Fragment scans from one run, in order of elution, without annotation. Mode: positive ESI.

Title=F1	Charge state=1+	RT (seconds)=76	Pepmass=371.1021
94.8856;8
120.0899;11
142.9169;8
172.9276;5
195.1954;6
195.2235;9
243.7458;5
262.7361;9
270.2005;12
322.9510;5
323.0385;4
340.9451;35
341.0540;7
341.1565;5
343.1626;11
348.9365;6
352.9124;12
355.0698;100
$$$$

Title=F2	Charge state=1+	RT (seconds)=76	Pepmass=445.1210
120.0820;9
130.8288;8
130.8730;8
195.2249;8
195.2462;17
225.0662;6
262.7303;14
270.1823;15
281.7627;6
322.8760;7
340.8931;11
340.9319;39
340.9810;9
341.0248;14
343.1547;14
352.8926;16
409.2735;13
429.0890;100
$$$$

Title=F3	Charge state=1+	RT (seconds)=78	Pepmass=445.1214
120.0783;17
130.8543;9
170.9815;9
180.0109;15
195.2030;10
195.2373;14
252.9749;10
262.7325;10
269.0598;40
270.1759;16
322.8267;11
340.8926;7
340.9476;46
341.0256;10
343.1582;14
352.8814;15
409.2560;11
429.0892;100
$$$$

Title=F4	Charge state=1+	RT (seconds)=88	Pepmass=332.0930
94.8678;12
120.0670;15
142.8894;10
168.1429;7
190.8851;12
190.9132;13
190.9926;77
191.0569;16
191.1454;8
262.7248;8
270.1498;20
314.0803;100
314.1356;25
322.7598;10
322.9187;12
323.0410;8
$$$$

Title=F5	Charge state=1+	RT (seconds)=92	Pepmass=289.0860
70.9215;8
94.8815;7
120.0841;10
142.9098;10
186.0220;8
214.0166;11
243.0444;37
262.7274;9
270.1873;15
271.0383;100
$$$$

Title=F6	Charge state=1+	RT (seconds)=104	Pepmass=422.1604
120.0754;8
130.8263;9
191.1042;100
195.2338;15
214.0544;9
262.7364;17
270.1836;9
271.1333;9
280.1206;9
322.8751;8
335.1290;30
340.8209;15
340.9240;29
340.9545;31
341.0207;11
343.1618;16
348.9341;9
352.8878;11
$$$$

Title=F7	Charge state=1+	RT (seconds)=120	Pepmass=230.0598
112.0504;100
184.0966;9
195.1790;9
195.2156;10
$$$$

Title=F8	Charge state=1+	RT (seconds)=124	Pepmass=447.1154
120.0773;12
168.1502;11
195.1537;9
195.1763;12
195.2103;9
195.2423;13
253.0704;17
262.7324;12
270.1754;15
271.0813;100
322.7415;9
340.8742;9
340.9293;51
343.1570;15
348.9158;10
352.8782;15
409.2576;12
431.0861;25
$$$$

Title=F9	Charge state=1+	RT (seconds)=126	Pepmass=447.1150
195.1744;16
195.2069;7
235.0607;6
253.0705;21
262.7266;11
270.1679;8
270.2003;7
271.0818;100
322.7654;7
322.9479;7
340.9381;42
343.1554;11
348.9175;7
352.8634;8
352.9163;7
409.2327;7
409.2892;6
431.0867;25
$$$$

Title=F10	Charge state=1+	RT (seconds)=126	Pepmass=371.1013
120.0910;7
168.1462;7
195.1053;8
195.1235;7
195.1440;11
195.1575;8
195.1815;11
195.2048;7
195.2419;7
262.7271;9
270.2405;6
322.7307;9
340.8600;6
340.9242;41
343.1533;12
352.8913;7
352.9663;7
355.0699;100
$$$$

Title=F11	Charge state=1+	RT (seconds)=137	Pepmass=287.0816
94.8761;6
120.0771;5
130.8275;3
142.9019;4
177.0675;100
195.1590;5
195.1775;5
195.2333;5
262.7247;5
270.1737;7
$$$$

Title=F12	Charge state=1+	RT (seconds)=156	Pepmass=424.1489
135.0293;6
143.0099;6
152.0568;100
195.1147;5
195.1345;12
195.2154;12
200.2579;10
248.1123;5
250.1542;6
256.0157;4
262.7458;9
322.7159;6
322.8875;6
340.9245;32
343.1727;11
348.9492;5
352.9308;6
383.8365;5
$$$$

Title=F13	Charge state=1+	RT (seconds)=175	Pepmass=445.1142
120.0779;13
130.8276;8
195.1909;7
195.2082;8
195.2377;9
200.2572;15
262.7374;13
269.1125;67
270.1683;12
280.9536;6
322.8704;7
323.0053;8
340.9434;42
341.0207;10
343.1683;13
352.8801;12
409.2521;8
429.0893;100
$$$$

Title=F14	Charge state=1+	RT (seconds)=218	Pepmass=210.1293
94.8773;10
120.0788;8
191.0891;25
192.0956;100
193.1019;52
$$$$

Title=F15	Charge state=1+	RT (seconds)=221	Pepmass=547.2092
142.9156;5
168.1523;6
176.7900;4
192.0959;7
195.2318;5
195.2499;7
210.1284;25
262.7374;7
270.1996;9
322.9148;4
338.0878;100
340.9265;26
343.1653;8
352.9112;10
409.2971;7
467.0851;16
474.9270;5
480.3573;5
$$$$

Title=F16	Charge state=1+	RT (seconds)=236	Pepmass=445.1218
120.0837;11
130.8370;7
142.9085;9
172.9177;7
195.2326;8
195.2487;10
200.2574;15
262.7424;11
267.1487;6
270.1859;13
323.0691;6
340.8602;8
340.9048;37
341.0154;15
343.1747;11
352.8961;13
409.2776;12
429.0891;100
$$$$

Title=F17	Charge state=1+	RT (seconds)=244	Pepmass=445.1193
120.0649;12
130.8590;9
142.8883;8
195.2202;7
195.2401;10
200.2566;18
262.7520;12
270.1461;17
323.0482;12
340.8557;10
340.9112;44
340.9542;14
341.0175;13
343.1833;16
348.9391;10
352.8455;21
409.2138;12
429.0888;100
$$$$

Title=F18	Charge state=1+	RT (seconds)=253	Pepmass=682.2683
195.2408;5
200.2564;8
262.7426;5
322.8967;5
323.0135;4
340.9152;21
343.1758;6
348.9084;4
463.1928;6
467.0951;11
474.8975;6
480.3120;5
480.7474;4
480.8083;3
571.6135;7
632.8326;4
664.2587;100
672.6168;13
$$$$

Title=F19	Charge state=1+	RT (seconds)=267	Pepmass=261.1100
94.8644;4
120.0626;5
130.8447;3
136.0762;5
151.0728;100
195.2366;4
200.2540;7
215.1040;7
233.1299;4
243.0992;19
244.0671;5
$$$$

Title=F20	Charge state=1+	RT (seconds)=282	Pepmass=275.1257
148.0619;3
165.0885;100
229.1199;14
257.1149;27
$$$$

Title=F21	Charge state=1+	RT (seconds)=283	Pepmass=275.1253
148.0619;3
165.0885;100
229.1199;15
257.1149;32
$$$$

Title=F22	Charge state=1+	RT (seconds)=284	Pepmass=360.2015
121.0648;3
149.0597;22
163.0761;2
167.0702;10
173.0601;4
181.0861;4
191.0706;8
227.0917;2
233.0809;7
239.0918;10
245.0816;5
265.1071;100
283.1182;12
289.0714;7
307.0816;28
325.0923;17
340.9181;5
343.1017;9
$$$$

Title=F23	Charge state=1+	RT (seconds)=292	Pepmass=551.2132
200.2574;2
270.0744;4
270.1754;3
287.1005;100
311.1255;3
328.1519;5
329.1357;3
340.9416;7
352.8858;3
361.1399;4
379.1516;4
415.1469;5
446.1928;7
467.0769;4
489.1994;5
507.2096;12
533.1871;12
534.1728;3
$$$$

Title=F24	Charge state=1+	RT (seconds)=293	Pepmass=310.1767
87.9180;4
94.8704;3
117.0172;3
120.0706;5
130.8599;3
149.0237;4
167.0347;4
168.1504;4
195.2101;5
195.2296;8
200.2563;7
251.0549;36
262.7319;4
265.1185;100
270.1550;6
279.1284;3
285.0201;3
$$$$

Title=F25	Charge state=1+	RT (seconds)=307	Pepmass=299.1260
94.8704;6
120.0704;9
130.8364;5
142.8933;6
170.9715;5
189.0884;100
195.2127;9
195.2348;6
200.2559;12
253.1547;7
262.7319;10
270.1564;11
281.1502;67
$$$$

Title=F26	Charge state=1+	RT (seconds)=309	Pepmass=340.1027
94.8702;5
120.0709;4
130.8345;4
130.8685;4
164.0708;72
165.0741;100
195.2315;4
200.2556;9
262.7220;7
270.1651;6
322.7087;4
323.0214;4
$$$$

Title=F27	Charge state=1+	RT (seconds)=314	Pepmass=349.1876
94.8755;7
120.0773;7
130.8624;5
142.9004;6
168.0655;20
168.1508;5
172.9105;4
182.0812;100
195.2299;8
200.2552;9
262.7338;5
270.1729;9
304.1324;5
322.8326;5
331.1297;7
340.8420;5
340.9482;26
343.1630;8
$$$$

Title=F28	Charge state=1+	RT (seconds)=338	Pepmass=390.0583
130.8432;5
130.8955;7
130.9074;8
168.1440;5
200.2572;11
214.0265;100
262.7246;9
270.1797;7
322.9372;7
323.0380;6
330.0296;12
340.9769;30
341.0216;6
341.0844;5
343.1517;8
352.8239;5
352.8848;9
372.2019;8
$$$$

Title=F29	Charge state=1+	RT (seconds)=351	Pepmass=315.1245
94.8726;9
120.0739;8
130.8314;6
130.8487;6
130.8748;5
130.8918;5
133.0650;6
142.8977;5
149.0597;21
154.9685;5
200.2558;12
262.7272;7
270.1635;9
279.0987;9
281.0955;5
297.1126;100
297.1542;5
298.1679;6
$$$$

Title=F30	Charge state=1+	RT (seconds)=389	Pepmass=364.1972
94.8628;12
120.0610;18
130.8479;11
130.8626;8
130.8947;10
130.9066;10
142.8806;8
153.1283;16
262.7465;18
270.1335;16
311.1472;12
323.0091;10
329.1613;8
340.9743;59
343.1767;19
347.1702;100
348.9192;11
352.8281;20
$$$$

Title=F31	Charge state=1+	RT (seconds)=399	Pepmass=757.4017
262.7375;5
270.2066;8
323.0144;4
323.1296;3
340.9424;20
343.1666;6
352.9224;7
409.3105;5
467.0866;12
470.2666;5
474.9276;4
480.3667;5
571.6745;13
595.3491;100
633.2435;4
672.6039;15
672.8623;3
683.9015;4
$$$$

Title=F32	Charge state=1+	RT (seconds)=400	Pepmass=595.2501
168.1427;1
180.1021;12
262.7240;2
270.1636;3
282.7070;1
293.1862;15
305.1862;24
340.9393;9
343.1439;3
348.9166;2
352.8690;3
409.2432;2
419.2177;100
467.0596;4
474.9153;2
480.2891;2
571.5868;5
577.2343;1
$$$$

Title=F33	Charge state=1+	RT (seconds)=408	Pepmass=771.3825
262.7308;10
322.8805;7
323.0844;6
340.8411;5
340.9542;32
343.1552;11
343.2588;4
348.9286;5
353.1523;17
467.0722;13
474.9284;5
480.6778;22
595.3493;100
632.8995;6
633.1266;5
672.5809;19
683.9159;6
692.1743;17
$$$$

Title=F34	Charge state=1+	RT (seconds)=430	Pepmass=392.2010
156.0114;41
168.1533;6
200.1442;8
200.2581;16
202.1591;6
241.1006;100
262.7353;11
322.7700;7
322.9442;6
340.8212;10
340.9166;24
340.9561;26
343.1637;16
353.1834;6
353.2310;9
357.1619;11
374.1890;9
375.1747;13
$$$$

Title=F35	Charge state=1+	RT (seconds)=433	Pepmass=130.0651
54.7271;34
54.7293;35
54.7342;25
54.7393;40
54.7485;35
54.7534;24
54.7556;25
54.7586;32
54.7615;35
54.7705;20
54.7734;25
54.7822;26
54.7865;24
70.3075;32
70.3295;20
84.0442;100
85.2419;21
120.0783;13
$$$$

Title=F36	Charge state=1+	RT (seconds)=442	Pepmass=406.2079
130.8320;14
130.8393;13
130.8819;11
130.9077;10
130.9268;10
143.0149;17
168.1440;10
173.0475;21
195.1379;84
213.1482;51
262.7251;18
323.0409;11
323.0999;11
340.9637;57
341.0703;10
343.1513;18
353.1581;29
389.1812;100
$$$$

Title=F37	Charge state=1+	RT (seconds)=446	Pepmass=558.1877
168.1507;7
182.0501;17
194.0500;6
200.2571;14
250.1125;100
262.7360;11
270.1474;13
340.8415;6
340.9428;36
341.0481;9
343.1631;16
348.9257;7
352.8470;14
382.1550;50
409.2201;11
467.0831;20
474.9226;11
480.2579;7
$$$$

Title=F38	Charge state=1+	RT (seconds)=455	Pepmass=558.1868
168.1427;5
170.9758;5
182.0495;20
194.0498;25
200.2567;14
250.1122;100
262.7198;9
270.1916;6
283.6848;19
323.0453;8
323.1868;5
340.9775;33
343.1448;12
352.8928;8
382.1547;57
467.0542;18
474.9261;7
480.3492;5
$$$$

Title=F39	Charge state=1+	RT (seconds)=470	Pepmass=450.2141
120.0896;10
130.8403;9
200.2538;12
211.1152;8
229.1259;23
257.1571;85
262.7305;11
270.2011;12
274.1837;100
340.9179;19
340.9497;29
340.9958;8
343.1581;13
348.9241;7
352.9108;12
409.2967;8
432.1951;9
433.1884;15
$$$$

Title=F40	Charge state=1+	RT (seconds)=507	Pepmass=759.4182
200.2554;7
262.7402;7
305.1866;10
340.9223;5
340.9753;24
341.0813;5
343.1667;8
467.0893;12
467.2377;13
474.9446;7
571.5726;5
571.6730;8
571.8134;5
571.9893;6
597.3652;100
633.0750;5
672.6060;14
683.9113;5
$$$$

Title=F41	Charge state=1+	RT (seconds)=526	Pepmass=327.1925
116.0705;100
120.0730;7
130.8405;6
130.8654;8
130.8762;5
130.8887;5
130.9173;7
130.9594;6
168.1513;5
174.9923;10
200.2570;11
251.0004;32
262.7335;8
270.1577;8
270.1739;9
281.1851;6
283.7662;5
323.0953;7
$$$$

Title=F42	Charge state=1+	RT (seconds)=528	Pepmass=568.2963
168.1472;8
172.9282;7
200.2538;18
262.7317;12
270.1981;14
323.1521;7
323.2238;10
323.3620;9
340.8622;8
340.9277;7
340.9669;43
341.0085;10
343.1565;12
347.1704;100
348.9374;8
352.9108;13
467.0729;22
551.2677;30
$$$$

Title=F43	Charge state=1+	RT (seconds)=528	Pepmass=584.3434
168.1484;8
172.9257;9
200.2549;21
262.7314;16
270.1963;23
323.1258;10
340.9677;52
343.1589;18
348.9259;8
352.9094;17
373.2726;13
391.2850;100
409.2929;11
467.0751;24
474.9304;10
480.3489;11
567.3200;11
571.6525;34
$$$$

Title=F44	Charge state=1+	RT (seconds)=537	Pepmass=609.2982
200.2556;7
245.1652;7
262.7343;5
340.9784;20
343.1651;6
392.2014;4
408.1961;8
418.1800;57
433.3324;6
467.0822;11
474.9226;5
480.7926;6
546.2300;5
564.2383;100
571.6077;4
571.6720;4
573.3364;4
591.3571;9
$$$$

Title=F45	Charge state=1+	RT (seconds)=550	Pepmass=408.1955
120.0791;8
129.0705;5
130.8462;5
130.8606;7
130.8886;5
172.0063;16
200.2549;8
202.1593;21
220.1701;37
237.1965;19
257.0958;100
262.7328;7
270.1779;8
340.9735;24
343.1609;7
352.8867;9
373.1578;9
390.1858;18
$$$$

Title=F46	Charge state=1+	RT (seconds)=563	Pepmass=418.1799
120.0894;8
130.8398;7
130.8462;7
130.8576;7
130.9079;7
130.9477;8
200.2549;9
245.1648;46
246.1687;100
262.7375;10
270.2009;9
323.1623;7
340.9092;10
340.9504;35
343.1651;12
352.9107;12
375.1941;7
409.2935;8
$$$$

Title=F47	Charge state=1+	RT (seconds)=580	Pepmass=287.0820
94.8684;4
120.0675;7
130.8258;5
130.8581;5
130.8834;4
130.8945;4
130.9389;5
142.8904;5
177.0675;100
191.1046;5
200.2540;8
262.7320;5
270.1505;7
$$$$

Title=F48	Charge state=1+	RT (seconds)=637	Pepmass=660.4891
200.2535;13
262.7279;16
270.1715;15
323.1852;10
340.8676;10
340.9711;29
341.0063;17
341.0426;15
343.1512;12
348.9201;9
352.8761;12
409.2430;12
467.0669;20
474.9204;10
480.2957;10
571.5832;17
633.4227;8
643.4629;100
$$$$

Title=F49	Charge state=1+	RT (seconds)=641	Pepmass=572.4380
168.1477;8
195.7708;9
200.2544;19
270.1564;15
323.1910;10
323.2606;8
340.9895;50
343.1546;17
348.9265;9
352.8436;14
352.8584;13
353.2362;11
383.8672;7
409.2269;7
467.0707;24
474.9196;11
480.7708;10
555.4110;100
$$$$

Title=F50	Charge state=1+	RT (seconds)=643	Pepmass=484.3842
120.0641;6
130.8934;4
130.9261;5
130.9587;6
142.8865;4
200.2518;7
262.7171;4
270.1435;6
323.1995;4
340.9493;4
340.9980;18
343.1408;4
352.8402;5
409.2085;6
467.0470;9
467.3578;100
474.9212;4
480.2606;4
$$$$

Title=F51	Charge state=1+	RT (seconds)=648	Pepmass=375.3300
130.8282;9
130.8407;11
130.8687;9
130.8827;11
130.8951;8
130.9799;7
200.2510;15
211.2054;26
262.7209;12
270.1529;7
283.6849;26
313.2375;100
323.1644;7
340.9931;40
341.1057;7
343.1457;14
348.9092;8
352.8902;7
$$$$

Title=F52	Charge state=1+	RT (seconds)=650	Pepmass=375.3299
94.8677;9
120.0672;13
130.8337;13
130.8764;12
130.8949;8
130.9114;9
130.9439;8
142.8910;7
200.2527;15
211.2054;25
262.7257;8
270.1498;17
313.2376;100
323.1803;8
340.9679;8
341.0230;36
343.1486;12
352.8480;15
$$$$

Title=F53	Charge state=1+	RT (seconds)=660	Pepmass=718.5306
200.2541;13
262.7245;9
270.1381;16
309.1931;7
340.9546;8
341.0077;32
341.1110;7
343.1472;13
352.8350;14
409.2039;11
467.0601;21
474.9016;10
480.2496;9
547.3306;11
571.5264;24
672.5722;24
683.8633;10
701.5069;100
$$$$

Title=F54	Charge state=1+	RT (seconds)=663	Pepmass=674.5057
200.2528;11
243.2324;7
262.7189;8
309.1933;8
323.1111;5
323.1984;6
323.3207;5
340.9910;27
343.1391;8
467.0546;14
474.9088;8
503.3076;8
571.5941;9
571.7484;12
571.8946;8
613.4561;6
657.4790;100
672.5544;21
$$$$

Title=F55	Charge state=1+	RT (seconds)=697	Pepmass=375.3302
94.8821;14
120.0852;15
130.8636;13
130.8867;14
130.9298;15
130.9523;11
130.9778;11
131.0225;11
200.2522;18
211.2066;26
262.7195;13
270.1900;22
313.2377;100
323.2539;11
341.0344;50
341.1396;10
343.1457;18
352.9008;15
$$$$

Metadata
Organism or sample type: Homo sapiens
Mass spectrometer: LTQ Orbitrap
Study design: Postprandial urine metabolomics in a randomized, single-blinded, two-arm trial of bilberry (Vaccinium myrtillus) and blueberry (Vaccinium corymbosum) supplements. Urine was collected at baseline and several times after intake to follow metabolite kinetics. The data were used to test feature-based molecular networking with nutrition-specific spectral libraries.
This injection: treatment: blueberry (Vaccinium corymbosum) supplement; material: urine; time: 360 min; method: positive ionization, DDA, LTQ Orbitrap
Title: FBMN Bilberry Blueberry Intervention Human Trial Urine
Keywords: Metabolomics, Clinical trial, Human Urine, High Resolution LC-MS
